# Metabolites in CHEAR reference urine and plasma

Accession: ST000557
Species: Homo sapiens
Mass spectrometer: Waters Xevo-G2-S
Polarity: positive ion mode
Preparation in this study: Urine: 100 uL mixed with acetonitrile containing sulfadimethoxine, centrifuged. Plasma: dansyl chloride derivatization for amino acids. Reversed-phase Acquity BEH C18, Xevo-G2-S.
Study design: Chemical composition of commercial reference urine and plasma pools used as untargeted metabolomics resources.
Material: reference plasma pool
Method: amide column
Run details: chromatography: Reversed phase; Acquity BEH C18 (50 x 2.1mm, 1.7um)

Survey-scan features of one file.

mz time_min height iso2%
318.986 7.13 4.2e2 -
278.946 7.13 2.9e2 -
104.048 7.15 1.4e3 -
130.018 7.15 7.7e2 -
337.984 7.15 7.6e2 -
143.005 7.15 7.6e2 -
141.009 7.15 7.1e2 -
556.262 7.15 7.1e2 -
122.520 7.15 6.5e2 -
410.939 7.15 5.8e2 -
216.478 7.15 5.6e2 -
161.976 7.15 5.3e2 -
457.926 7.15 5.0e2 -
266.021 7.15 4.5e2 -
386.921 7.15 4.1e2 -
296.959 7.15 4.0e2 -
83.036 7.17 1.3e3 -
113.051 7.17 1.0e3 -
82.014 7.17 9.5e2 -
346.029 7.17 8.2e2 -
386.946 7.17 7.7e2 -
209.988 7.17 5.8e2 -
131.014 7.17 5.7e2 -
411.021 7.18 1.3e3 -
316.989 7.18 1.2e3 -
98.988 7.18 9.8e2 -
239.980 7.18 7.9e2 -
172.115 7.18 6.9e2 -
457.902 7.18 6.5e2 -
124.037 7.18 5.1e2 -
128.024 7.18 5.0e2 -
163.521 7.18 4.5e2 -
208.983 7.18 3.9e2 -
303.028 7.20 1.6e3 -
243.993 7.20 1.2e3 -
203.997 7.20 9.9e2 -
316.977 7.20 7.9e2 -
274.051 7.20 7.5e2 -
457.010 7.20 4.9e2 -
92.537 7.22 7.0e2 -
327.930 7.22 4.0e2 -
137.988 7.23 9.0e2 -
83.536 7.23 6.3e2 -
114.071 7.23 5.4e2 -
353.950 7.23 5.0e2 -
240.964 7.25 1.4e3 -
111.018 7.25 1.1e3 -
345.988 7.25 8.9e2 -
241.971 7.25 7.9e2 -
359.905 7.25 7.0e2 -
226.985 7.25 4.4e2 -
291.928 7.27 1.4e3 -
182.981 7.27 9.7e2 -
162.000 7.27 8.9e2 -
177.948 7.29 9.8e2 -
291.944 7.29 9.3e2 -
375.885 7.29 9.1e2 -
332.950 7.29 9.1e2 -
405.913 7.29 4.4e2 -
218.991 7.30 1.4e3 -
141.489 7.30 7.6e2 -
138.511 7.30 6.2e2 -
158.004 7.30 4.7e2 -
692.799 7.30 4.5e2 -
343.900 7.30 3.6e2 -
184.001 7.32 1.5e3 -
489.862 7.32 7.2e2 -
206.469 7.32 6.0e2 -
499.890 7.32 5.2e2 -
588.804 7.32 4.9e2 -
171.991 7.34 1.0e3 -
369.928 7.34 9.4e2 -
241.961 7.34 8.3e2 -
127.985 7.34 5.2e2 -
635.799 7.34 4.5e2 -
358.980 7.35 8.8e2 -
158.484 7.35 6.3e2 -
123.049 7.37 1.1e3 -
521.829 7.37 1.0e3 -
240.970 7.37 7.0e2 -
505.840 7.37 6.3e2 -
415.039 7.37 6.3e2 -
416.921 7.37 5.4e2 -
245.920 7.37 4.8e2 -
171.000 7.39 1.1e3 -
151.974 7.39 9.1e2 -
499.876 7.39 7.1e2 -
141.962 7.39 4.6e2 -
142.979 7.39 4.5e2 -
718.774 7.39 4.4e2 -
505.817 7.39 4.3e2 -
104.030 7.40 1.3e3 -
214.471 7.40 5.2e2 -
328.904 7.40 4.5e2 -
112.035 7.42 8.5e2 -
182.986 7.42 8.2e2 -
179.491 7.42 6.2e2 -
271.913 7.42 5.4e2 -
61.008 7.42 5.3e2 -
231.967 7.42 5.2e2 -
515.892 7.42 4.4e2 -
217.437 7.44 1.2e3 -
404.904 7.44 1.0e3 -
344.875 7.44 9.6e2 -
135.489 7.44 9.0e2 -
604.767 7.44 5.5e2 -
83.517 7.44 5.4e2 -
582.849 7.44 4.9e2 -
168.010 7.46 1.6e3 -
84.960 7.46 1.4e3 -
121.045 7.46 1.3e3 -
190.964 7.46 1.2e3 -
404.912 7.46 1.1e3 -
604.789 7.46 1.0e3 -
320.925 7.46 9.7e2 -
139.016 7.46 9.6e2 -
400.901 7.46 9.1e2 -
112.039 7.46 9.0e2 -
169.008 7.46 7.8e2 -
103.034 7.46 7.5e2 -
505.832 7.46 6.9e2 -
651.808 7.46 6.9e2 -
734.739 7.46 5.2e2 -
146.500 7.48 1.6e3 -
437.869 7.48 1.4e3 -
129.979 7.48 1.4e3 -
237.955 7.48 8.8e2 -
388.877 7.48 6.9e2 -
610.762 7.48 6.8e2 -
268.426 7.48 6.3e2 -
540.832 7.48 4.7e2 -
389.880 7.48 3.9e2 -
804.771 7.48 3.1e2 -
645.818 7.49 1.4e3 -
651.775 7.49 1.0e3 -
282.900 7.49 5.7e2 -
568.797 7.49 5.6e2 -
296.989 7.49 4.8e2 -
515.875 7.51 1.6e3 -
432.895 7.51 1.2e3 -
237.950 7.51 8.3e2 -
647.821 7.51 6.0e2 -
141.957 7.51 5.9e2 -
128.966 7.51 4.2e2 -
734.761 7.51 3.9e2 -
356.892 7.51 3.9e2 -
775.736 7.51 3.8e2 -
258.934 7.53 1.4e3 -
432.872 7.53 8.5e2 -
302.925 7.53 7.8e2 -
484.843 7.53 7.4e2 -
516.848 7.53 5.7e2 -
664.820 7.53 5.2e2 -
198.470 7.53 4.7e2 -
480.845 7.53 4.6e2 -
740.709 7.53 4.2e2 -
651.746 7.53 4.1e2 -
453.887 7.53 3.9e2 -
391.847 7.54 1.5e3 -
158.981 7.54 1.2e3 -
266.883 7.54 1.0e3 -
296.958 7.54 9.7e2 -
480.789 7.54 8.4e2 -
404.898 7.54 6.7e2 -
408.422 7.54 6.6e2 -
359.896 7.54 5.7e2 -
257.939 7.54 4.7e2 -
775.781 7.56 8.6e2 -
363.946 7.56 6.8e2 -
426.932 7.56 6.8e2 -
130.511 7.56 5.5e2 -
389.886 7.56 4.7e2 -
266.897 7.56 4.6e2 -
190.975 7.56 4.1e2 -
534.867 7.58 6.8e2 -
216.955 7.58 6.5e2 -
296.001 7.58 6.3e2 -
568.818 7.58 5.9e2 -
532.848 7.58 3.7e2 -
717.781 7.58 3.4e2 -
692.800 7.58 3.1e2 -
279.437 7.59 1.3e3 -
82.022 7.59 1.2e3 -
515.839 7.59 1.2e3 -
437.859 7.59 1.1e3 -
237.968 7.59 7.3e2 -
343.442 7.59 6.0e2 -
567.817 7.59 4.1e2 -
158.484 7.61 1.3e3 -
258.922 7.61 1.2e3 -
391.838 7.61 9.2e2 -
443.830 7.61 7.9e2 -
132.051 7.61 7.3e2 -
471.012 7.61 7.3e2 -
323.906 7.61 6.8e2 -
182.981 7.61 6.2e2 -
340.452 7.61 6.2e2 -
179.497 7.61 5.6e2 -
291.926 7.61 5.4e2 -
282.911 7.61 3.4e2 -
432.877 7.63 1.5e3 -
171.003 7.63 1.5e3 -
348.911 7.63 7.9e2 -
127.981 7.63 6.7e2 -
282.423 7.63 5.5e2 -
171.991 7.65 1.5e3 -
437.887 7.65 1.1e3 -
139.019 7.65 1.1e3 -
346.025 7.65 9.8e2 -
121.033 7.65 8.6e2 -
302.930 7.65 7.0e2 -
384.930 7.65 5.9e2 -
320.935 7.65 4.7e2 -
519.846 7.65 3.8e2 -
275.486 7.66 1.1e3 -
98.986 7.66 1.0e3 -
112.040 7.66 1.0e3 -
103.033 7.66 6.1e2 -
111.017 7.66 6.0e2 -
226.946 7.66 5.2e2 -
156.001 7.66 3.7e2 -
344.877 7.68 1.1e3 -
275.933 7.68 6.2e2 -
452.849 7.68 5.2e2 -
484.867 7.68 5.1e2 -
556.265 7.68 4.7e2 -
410.879 7.68 3.9e2 -
864.739 7.68 3.8e2 -
645.827 7.70 1.1e3 -
123.046 7.70 9.2e2 -
651.762 7.70 8.8e2 -
279.431 7.70 8.0e2 -
233.964 7.70 5.7e2 -
556.296 7.70 4.5e2 -
346.033 7.70 4.5e2 -
452.861 7.71 4.3e2 -
388.881 7.73 6.3e2 -
205.954 7.73 6.2e2 -
456.875 7.73 3.2e2 -
515.864 7.75 1.4e3 -
158.977 7.75 7.6e2 -
302.918 7.75 7.3e2 -
443.844 7.75 6.8e2 -
217.446 7.75 6.5e2 -
245.917 7.75 5.0e2 -
308.395 7.75 4.8e2 -
396.846 7.75 4.8e2 -
386.892 7.75 4.6e2 -
580.820 7.75 4.3e2 -
158.989 7.75 3.8e2 -
214.454 7.77 1.1e3 -
171.010 7.77 7.6e2 -
127.986 7.77 5.7e2 -
326.927 7.77 5.2e2 -
110.029 7.77 4.5e2 -
100.030 7.79 7.9e2 -
427.001 7.79 7.0e2 -
282.909 7.79 4.2e2 -
587.801 7.79 3.9e2 -
484.845 7.80 8.2e2 -
132.051 7.80 6.2e2 -
432.866 7.80 6.1e2 -
431.906 7.80 3.5e2 -
471.002 7.82 8.0e2 -
359.874 7.82 7.9e2 -
237.952 7.82 7.9e2 -
515.877 7.82 7.2e2 -
415.041 7.82 7.0e2 -
203.448 7.82 6.5e2 -
515.833 7.82 6.4e2 -
275.923 7.82 5.8e2 -
214.468 7.82 5.4e2 -
343.439 7.82 5.0e2 -
522.951 7.82 4.6e2 -
344.892 7.82 4.1e2 -
311.898 7.82 3.9e2 -
183.995 7.84 9.0e2 -
168.007 7.84 8.5e2 -
443.837 7.84 8.3e2 -
184.011 7.84 6.4e2 -
170.998 7.84 6.0e2 -
275.937 7.84 5.2e2 -
135.488 7.84 5.2e2 -
217.437 7.85 1.1e3 -
139.021 7.85 8.3e2 -
274.049 7.85 5.9e2 -
344.867 7.85 4.9e2 -
129.979 7.87 1.0e3 -
266.890 7.87 7.6e2 -
360.976 7.87 7.0e2 -
184.985 7.87 6.5e2 -
123.043 7.89 8.8e2 -
158.482 7.89 7.4e2 -
359.882 7.89 7.1e2 -
279.911 7.89 6.7e2 -
400.919 7.89 3.9e2 -
385.974 7.89 3.5e2 -
470.992 7.90 1.6e3 -
201.995 7.90 7.5e2 -
171.983 7.90 6.1e2 -
151.970 7.90 5.9e2 -
443.823 7.90 5.1e2 -
610.764 7.90 5.1e2 -
562.844 7.90 5.0e2 -
111.021 7.92 1.2e3 -
258.923 7.92 1.0e3 -
360.985 7.92 6.2e2 -
479.878 7.92 4.9e2 -
437.895 7.92 4.6e2 -
190.972 7.92 4.4e2 -
404.916 7.92 4.0e2 -
688.754 7.92 3.2e2 -
171.007 7.94 8.5e2 -
345.989 7.94 7.3e2 -
266.883 7.94 6.3e2 -
104.111 7.94 5.4e2 -
515.886 7.94 4.3e2 -
177.962 7.95 1.6e3 -
139.987 7.95 1.1e3 -
126.984 7.95 9.8e2 -
275.929 7.95 8.1e2 -
111.016 7.95 6.5e2 -
141.984 7.95 5.5e2 -
98.984 7.97 1.4e3 -
323.887 7.97 7.3e2 -
415.051 7.97 7.1e2 -
149.951 7.97 5.5e2 -
112.019 7.97 5.3e2 -
391.835 7.99 4.1e2 -
452.881 7.99 4.1e2 -
89.507 8.01 7.2e2 -
1111.555 8.08 6.8e1 -
578.255 8.09 1.1e2 -
558.281 8.11 5.6e1 -
578.268 8.21 4.0e1 -
578.257 8.30 7.8e1 -
556.305 8.35 2.2e2 -
557.287 8.35 1.8e2 -
558.278 8.37 6.5e1 -
556.235 8.39 1.3e2 -
578.240 8.39 1.1e2 -
556.273 8.54 4.7e2 -
557.258 8.56 1.1e2 -
557.281 8.57 2.9e2 -
578.257 8.57 9.8e1 -
556.297 8.61 1.9e2 -
578.290 8.62 5.3e1 -
556.308 8.70 1.9e2 -
578.265 8.75 9.9e1 -
557.261 8.76 1.5e2 -
578.233 8.78 8.5e1 -
1112.505 8.83 3.1e1 -
578.281 8.90 1.4e2 -
557.316 8.95 5.9e1 -
1111.515 9.01 4.1e1 -
556.264 9.02 2.6e2 -
1111.575 9.02 6.7e1 -
594.209 9.04 7.9e1 -
557.265 9.06 2.7e2 -
297.620 9.07 6.5e1 -
556.316 9.11 1.3e2 -
556.219 9.11 9.4e1 -
578.256 9.23 9.4e1 -
556.252 9.24 3.2e2 -
557.278 9.24 2.5e2 -
579.237 9.28 4.0e1 -
1111.549 9.29 1.1e2 -
578.246 9.31 6.1e1 -
556.275 9.35 7.9e2 -
1111.509 9.37 6.0e1 -
557.316 9.38 1.1e2 -
558.264 9.40 1.0e2 -
579.246 9.43 3.5e1 -
557.255 9.47 9.5e1 -
557.281 9.50 2.2e2 -
556.318 9.52 1.1e2 -
297.619 9.53 8.3e1 -
556.256 9.57 3.2e2 -
557.255 9.64 1.0e2 -
557.263 9.69 2.0e2 -
556.286 9.79 3.8e2 -
1112.551 9.84 4.6e1 -
